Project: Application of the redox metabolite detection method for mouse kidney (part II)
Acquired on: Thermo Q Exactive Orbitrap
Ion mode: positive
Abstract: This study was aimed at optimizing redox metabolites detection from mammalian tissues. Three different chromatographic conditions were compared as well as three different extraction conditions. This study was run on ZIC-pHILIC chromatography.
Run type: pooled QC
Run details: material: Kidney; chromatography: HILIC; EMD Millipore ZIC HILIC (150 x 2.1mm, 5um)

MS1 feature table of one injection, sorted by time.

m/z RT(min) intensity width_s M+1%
508.847 19.49 4.6e5 45 -
760.794 19.49 2.1e5 39 -
612.839 19.49 1.8e5 39 -
751.775 19.49 9.4e4 30 -
959.760 19.49 9.3e4 33 -
762.768 19.49 6.2e4 34 -
654.830 19.52 5.2e5 42 -
614.812 19.52 4.7e5 42 -
716.831 19.52 2.9e5 39 -
707.812 19.52 2.0e5 37 -
864.786 19.52 1.8e5 36 -
601.848 19.52 1.8e5 39 -
674.839 19.52 1.7e5 39 -
698.766 19.52 1.5e5 42 -
742.758 19.52 1.5e5 42 -
603.820 19.52 1.4e5 36 -
729.794 19.52 1.3e5 36 -
583.811 19.52 1.3e5 34 -
487.841 19.52 9.5e4 40 -
866.760 19.52 8.8e4 33 -
694.848 19.52 8.1e4 37 -
815.748 19.52 8.1e4 37 -
848.721 19.52 7.2e4 33 -
678.770 19.54 6.4e4 30 -
128.946 19.54 6.4e4 34 -
128.948 19.57 1.7e5 16 -
499.828 19.57 1.0e5 36 -
592.803 19.59 3.2e5 43 -
539.848 19.59 1.3e5 39 -
645.811 19.59 1.1e5 34 -
954.686 19.59 1.1e5 39 -
590.857 19.59 9.8e4 36 -
625.802 19.59 6.8e4 37 -
530.830 19.62 5.5e5 43 -
592.829 19.62 5.2e5 42 9
676.812 19.62 4.4e5 40 -
140.971 19.62 3.8e5 61 -
698.793 19.62 3.7e5 42 -
769.813 19.62 2.2e5 37 -
906.777 19.62 2.1e5 39 23
665.821 19.62 2.0e5 37 -
718.804 19.62 2.0e5 33 -
623.830 19.62 1.8e5 39 -
802.785 19.62 1.8e5 31 -
811.804 19.62 1.8e5 36 -
928.759 19.62 1.6e5 37 -
687.803 19.62 1.3e5 37 -
758.821 19.62 1.2e5 34 -
667.794 19.62 1.1e5 31 -
561.829 19.62 1.1e5 37 -
314.903 19.62 1.0e5 46 -
897.759 19.62 9.6e4 36 -
990.759 19.62 9.0e4 34 -
276.914 19.62 8.7e4 34 -
498.831 19.62 8.5e4 43 -
824.767 19.62 8.1e4 36 -
559.857 19.62 7.4e4 39 -
910.723 19.62 7.3e4 36 -
466.857 19.62 6.9e4 37 -
705.839 19.62 6.8e4 34 -
711.756 19.62 6.7e4 33 -
738.812 19.64 3.4e5 34 -
128.958 19.64 1.8e5 19 -
235.921 19.64 1.7e5 40 -
157.083 19.64 1.3e5 37 -
895.786 19.64 1.2e5 34 -
948.769 19.64 9.8e4 37 -
380.900 19.67 4.3e5 43 -
853.795 19.67 1.7e5 34 -
884.795 19.67 1.5e5 34 -
466.841 19.67 1.3e5 39 -
610.866 19.67 1.0e5 36 -
128.949 19.69 2.4e5 33 -
541.820 19.69 1.8e5 37 -
791.794 19.69 1.6e5 34 -
855.767 19.69 1.2e5 33 -
341.885 19.69 1.1e5 46 -
709.785 19.69 8.7e4 40 -
166.975 19.69 6.9e4 28 -
252.928 19.72 5.5e5 40 -
486.865 19.72 5.3e5 42 -
526.884 19.72 4.5e5 45 9
632.848 19.72 3.6e5 40 -
358.892 19.72 3.1e5 46 -
234.077 19.72 2.4e5 64 -
685.830 19.72 2.2e5 36 -
581.839 19.72 1.9e5 39 -
212.936 19.72 1.9e5 36 -
656.803 19.72 1.3e5 36 -
519.839 19.72 1.2e5 39 -
398.885 19.72 1.1e5 46 -
212.033 19.72 1.0e5 31 -
528.856 19.72 9.0e4 39 -
740.788 19.72 8.3e4 39 -
939.750 19.72 7.7e4 33 -
870.703 19.72 7.1e4 39 -
835.758 19.72 6.6e4 37 -
342.886 19.72 6.4e4 45 -
358.918 19.74 2.5e5 37 -
804.759 19.74 2.4e5 40 -
780.804 19.74 2.0e5 36 -
749.803 19.74 1.8e5 36 -
917.768 19.74 1.2e5 39 -
937.778 19.74 1.1e5 30 -
625.788 19.74 9.8e4 37 -
464.883 19.77 4.3e5 42 -
208.938 19.77 3.5e5 43 -
548.866 19.77 2.8e5 42 -
800.813 19.77 1.9e5 39 -
813.776 19.77 1.1e5 36 -
236.922 19.77 1.1e5 39 -
435.855 19.77 8.8e4 36 -
782.776 19.79 2.5e5 40 -
727.821 19.79 2.4e5 37 -
643.839 19.79 2.2e5 39 -
875.777 19.79 1.6e5 34 -
605.792 19.79 1.3e5 33 -
594.802 19.79 1.1e5 40 -
447.850 19.79 9.6e4 43 -
842.804 19.79 7.6e4 36 -
128.960 19.79 7.4e4 22 -
979.768 19.79 7.3e4 30 -
663.848 19.79 6.7e4 31 -
636.794 19.81 5.7e5 40 -
275.913 19.81 1.3e5 42 -
771.785 19.81 1.2e5 33 -
793.766 19.81 8.5e4 34 -
425.287 19.81 8.2e4 43 -
553.814 19.81 7.6e4 45 48
658.775 19.84 4.8e5 42 -
826.740 19.84 1.9e5 39 -
497.856 19.84 8.3e4 39 -
213.146 19.84 6.2e4 34 -
720.776 19.86 3.1e5 42 -
822.794 19.86 3.0e5 37 -
696.821 19.86 2.2e5 37 -
764.739 19.86 2.0e5 40 -
833.786 19.86 1.7e5 36 -
844.776 19.86 1.6e5 39 -
886.767 19.86 1.2e5 31 -
550.838 19.86 1.1e5 40 -
950.741 19.86 1.1e5 31 -
932.705 19.86 9.0e4 42 -
968.777 19.86 7.0e4 37 -
622.798 19.91 6.2e4 9 -
746.799 19.94 1.0e5 7 -
684.797 19.94 6.4e4 9 -
735.807 19.96 6.9e4 9 -
736.750 19.96 6.8e4 13 -
539.804 19.96 6.7e4 6 -
651.826 19.96 6.4e4 7 -
600.814 19.96 6.3e4 6 -
693.816 19.96 6.3e4 7 -
830.782 19.96 6.2e4 7 -
652.766 19.99 1.2e5 12 -
692.785 19.99 9.2e4 10 -
714.767 19.99 8.3e4 9 -
820.733 19.99 7.8e4 7 -
726.789 19.99 6.7e4 9 -
568.785 20.01 2.6e5 12 -
502.813 20.01 2.2e5 12 -
440.839 20.01 1.9e5 10 -
670.804 20.01 1.4e5 10 -
630.785 20.01 1.3e5 10 -
524.821 20.01 1.2e5 12 -
608.803 20.01 1.0e5 12 -
586.821 20.01 1.0e5 10 -
674.749 20.01 1.0e5 10 -
608.776 20.01 9.3e4 10 -
732.805 20.01 8.2e4 6 -
648.822 20.01 7.1e4 7 -
462.820 20.04 4.2e5 12 -
334.874 20.04 4.0e5 12 -
418.857 20.04 2.0e5 10 -
564.840 20.04 7.0e4 10 -
356.856 20.06 7.1e5 12 -
396.849 20.06 5.8e5 12 -
584.759 20.06 2.0e5 9 -
312.892 20.06 1.7e5 12 -
268.902 20.06 1.4e5 12 -
542.858 20.06 1.2e5 12 -
646.760 20.06 1.2e5 6 -
480.857 20.06 1.1e5 10 -
502.839 20.06 9.9e4 10 -
668.742 20.06 9.6e4 7 -
690.724 20.06 8.9e4 7 -
562.777 20.06 8.7e4 7 -
224.912 20.06 8.6e4 12 -
602.794 20.06 7.8e4 13 -
624.777 20.06 7.3e4 9 -
292.882 20.06 7.1e4 10 -
730.742 20.06 6.6e4 6 -
708.758 20.06 6.6e4 6 -
184.920 20.09 9.1e5 13 -
372.830 20.09 4.6e5 10 -
412.823 20.09 3.6e5 9 -
478.794 20.09 3.2e5 9 -
600.733 20.09 1.4e5 7 -
434.831 20.09 1.3e5 10 -
456.813 20.09 1.2e5 9 -
